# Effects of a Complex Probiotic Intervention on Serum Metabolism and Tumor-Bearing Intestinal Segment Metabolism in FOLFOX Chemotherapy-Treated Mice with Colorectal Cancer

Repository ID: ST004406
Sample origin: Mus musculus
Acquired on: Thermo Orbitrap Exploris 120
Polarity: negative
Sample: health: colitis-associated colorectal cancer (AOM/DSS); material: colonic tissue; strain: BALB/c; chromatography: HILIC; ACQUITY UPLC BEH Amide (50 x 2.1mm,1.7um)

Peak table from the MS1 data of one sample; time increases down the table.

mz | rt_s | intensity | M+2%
658.665 | 68 | 1.4e5 | -
140.975 | 68 | 9.0e5 | -
944.010 | 68 | 5.4e5 | -
1050.015 | 68 | 5.3e5 | -
695.330 | 68 | 5.1e5 | -
838.669 | 68 | 5.0e5 | -
943.011 | 68 | 4.3e5 | -
980.676 | 68 | 4.3e5 | -
979.346 | 68 | 4.0e5 | -
498.989 | 68 | 3.4e5 | -
873.339 | 68 | 3.3e5 | -
1016.677 | 68 | 2.8e5 | -
872.008 | 68 | 2.6e5 | -
515.990 | 68 | 2.6e5 | -
330.479 | 68 | 2.6e5 | -
462.987 | 68 | 2.5e5 | 83
1105.018 | 68 | 2.3e5 | -
678.329 | 68 | 2.2e5 | -
500.320 | 68 | 2.2e5 | -
834.009 | 68 | 2.1e5 | -
801.337 | 68 | 2.1e5 | -
925.677 | 68 | 2.0e5 | -
802.002 | 68 | 1.9e5 | -
676.998 | 68 | 1.7e5 | -
677.664 | 68 | 1.6e5 | -
731.998 | 68 | 1.6e5 | -
354.984 | 68 | 1.6e5 | -
870.678 | 68 | 1.5e5 | -
279.161 | 68 | 1.5e5 | -
766.002 | 68 | 1.4e5 | -
659.329 | 68 | 1.4e5 | -
383.483 | 68 | 1.4e5 | -
693.999 | 69 | 5.3e5 | -
697.328 | 69 | 2.3e5 | -
840.997 | 69 | 2.2e5 | -
982.674 | 69 | 2.0e5 | -
802.669 | 69 | 1.8e5 | -
927.010 | 69 | 1.8e5 | -
944.677 | 70 | 1.5e5 | -
838.503 | 70 | 3.1e5 | -
1014.015 | 70 | 2.8e5 | -
1049.350 | 70 | 2.7e5 | -
836.505 | 70 | 2.6e5 | -
1052.514 | 70 | 2.2e5 | -
926.341 | 70 | 2.1e5 | -
1079.016 | 70 | 1.7e5 | -
928.341 | 70 | 1.7e5 | -
945.256 | 70 | 1.6e5 | -
1107.015 | 70 | 1.5e5 | -
200.056 | 71 | 7.6e5 | -
369.060 | 71 | 6.0e5 | -
946.006 | 71 | 4.2e5 | -
783.668 | 71 | 2.7e5 | -
834.676 | 71 | 2.3e5 | -
152.035 | 71 | 2.2e5 | -
1011.763 | 71 | 1.9e5 | -
1104.517 | 71 | 1.9e5 | -
1065.265 | 71 | 1.7e5 | -
1032.349 | 71 | 1.6e5 | -
135.022 | 72 | 1.3e6 | -
410.086 | 72 | 1.1e6 | -
85.029 | 72 | 6.7e5 | -
281.014 | 72 | 3.4e5 | -
379.099 | 72 | 2.0e5 | -
229.008 | 72 | 1.9e5 | -
527.322 | 72 | 1.6e6 | -
279.011 | 72 | 5.7e5 | -
208.001 | 72 | 5.1e5 | -
154.036 | 72 | 4.7e5 | -
270.074 | 72 | 4.0e5 | -
277.013 | 72 | 3.6e5 | -
205.028 | 72 | 3.4e5 | -
228.977 | 72 | 2.9e5 | -
351.216 | 72 | 2.6e5 | -
327.216 | 72 | 2.3e5 | -
272.070 | 72 | 2.1e5 | -
303.012 | 72 | 2.0e5 | -
183.006 | 72 | 1.5e5 | -
238.048 | 72 | 1.4e5 | -
449.242 | 72 | 1.4e5 | -
194.986 | 72 | 1.4e5 | -
223.996 | 73 | 1.7e6 | -
181.000 | 73 | 1.4e6 | -
172.004 | 73 | 9.4e5 | -
340.079 | 73 | 9.2e5 | -
390.212 | 73 | 5.2e5 | -
365.208 | 73 | 4.8e5 | -
339.208 | 73 | 4.8e5 | -
406.207 | 73 | 4.5e5 | -
192.989 | 73 | 4.1e5 | -
203.128 | 73 | 4.1e5 | -
354.235 | 73 | 3.9e5 | -
198.017 | 73 | 3.2e5 | -
172.024 | 73 | 3.1e5 | -
387.193 | 73 | 3.1e5 | -
166.007 | 73 | 2.8e5 | -
240.019 | 73 | 2.8e5 | -
245.006 | 73 | 2.2e5 | -
181.050 | 73 | 2.2e5 | -
1078.018 | 73 | 2.0e5 | -
167.034 | 73 | 1.9e5 | -
180.990 | 73 | 1.9e5 | -
330.235 | 73 | 1.8e5 | -
172.995 | 73 | 1.7e5 | -
315.048 | 73 | 1.7e5 | -
209.998 | 73 | 1.6e5 | -
311.168 | 73 | 1.4e5 | -
1035.680 | 73 | 1.4e5 | -
241.011 | 74 | 1.3e6 | -
243.008 | 74 | 4.7e5 | -
199.001 | 74 | 4.1e5 | -
1017.345 | 74 | 2.8e5 | -
201.034 | 74 | 2.6e5 | -
268.918 | 74 | 2.0e5 | -
766.667 | 74 | 1.9e5 | -
341.205 | 74 | 1.8e5 | -
296.053 | 74 | 1.7e5 | -
208.974 | 74 | 1.6e5 | -
192.022 | 74 | 1.5e5 | -
190.050 | 74 | 1.4e5 | -
92.025 | 74 | 1.4e6 | -
373.053 | 74 | 5.9e5 | -
225.993 | 74 | 5.6e5 | -
103.003 | 74 | 5.0e5 | -
174.001 | 74 | 3.6e5 | -
978.680 | 74 | 2.9e5 | -
978.014 | 74 | 2.9e5 | -
1019.272 | 74 | 2.3e5 | -
228.980 | 74 | 2.1e5 | -
132.886 | 74 | 1.8e5 | -
266.043 | 74 | 1.8e5 | -
199.037 | 75 | 8.3e5 | -
259.022 | 75 | 4.6e5 | -
83.013 | 75 | 3.7e5 | -
128.892 | 75 | 3.7e5 | -
130.889 | 75 | 3.6e5 | -
981.342 | 75 | 3.3e5 | -
226.976 | 75 | 3.3e5 | -
329.151 | 75 | 3.2e5 | -
210.999 | 75 | 3.1e5 | -
342.076 | 75 | 2.7e5 | -
215.032 | 75 | 2.3e5 | -
243.027 | 75 | 2.1e5 | -
176.034 | 75 | 2.1e5 | -
201.053 | 75 | 2.1e5 | -
193.024 | 75 | 2.0e5 | -
1054.677 | 75 | 1.9e5 | -
164.839 | 75 | 1.8e5 | -
197.021 | 75 | 1.8e5 | -
261.018 | 75 | 1.6e5 | -
1052.347 | 75 | 1.5e5 | -
1034.345 | 76 | 3.0e5 | -
875.335 | 76 | 2.6e5 | -
375.050 | 76 | 2.1e5 | -
1106.017 | 76 | 1.9e5 | -
261.006 | 76 | 4.7e5 | -
837.504 | 76 | 3.0e5 | -
1014.684 | 76 | 2.5e5 | -
135.073 | 76 | 2.3e5 | -
948.004 | 76 | 2.1e5 | -
363.208 | 76 | 2.0e5 | -
1079.514 | 76 | 1.6e5 | -
211.108 | 76 | 1.6e5 | -
943.510 | 77 | 3.1e5 | -
1012.264 | 77 | 1.7e5 | -
840.998 | 77 | 1.6e5 | -
1104.020 | 77 | 1.5e5 | -
1015.346 | 78 | 3.8e5 | -
167.017 | 78 | 3.7e5 | -
223.976 | 78 | 3.2e5 | -
1018.676 | 78 | 1.6e5 | -
983.341 | 78 | 1.5e5 | -
1106.520 | 78 | 1.4e5 | -
944.509 | 78 | 4.1e5 | 59
1018.010 | 78 | 3.1e5 | -
982.007 | 78 | 3.0e5 | -
315.208 | 78 | 2.3e5 | -
1077.517 | 78 | 2.2e5 | -
803.334 | 78 | 1.7e5 | -
106.980 | 78 | 1.6e5 | -
872.008 | 78 | 1.4e5 | -
248.092 | 78 | 1.4e5 | -
321.094 | 79 | 6.3e5 | -
271.118 | 79 | 5.6e5 | -
213.007 | 79 | 5.4e5 | -
236.092 | 79 | 5.0e5 | -
129.996 | 79 | 4.1e5 | -
487.305 | 79 | 3.7e5 | -
317.224 | 79 | 3.3e5 | -
153.997 | 79 | 3.1e5 | -
131.071 | 79 | 2.5e5 | -
153.868 | 79 | 1.8e5 | -
255.047 | 80 | 1.8e6 | -
71.014 | 80 | 1.7e6 | -
353.232 | 80 | 1.5e6 | -
224.056 | 80 | 1.0e6 | -
295.049 | 80 | 9.3e5 | -
391.205 | 80 | 9.2e5 | -
844.559 | 80 | 8.6e5 | -
295.111 | 80 | 7.7e5 | -
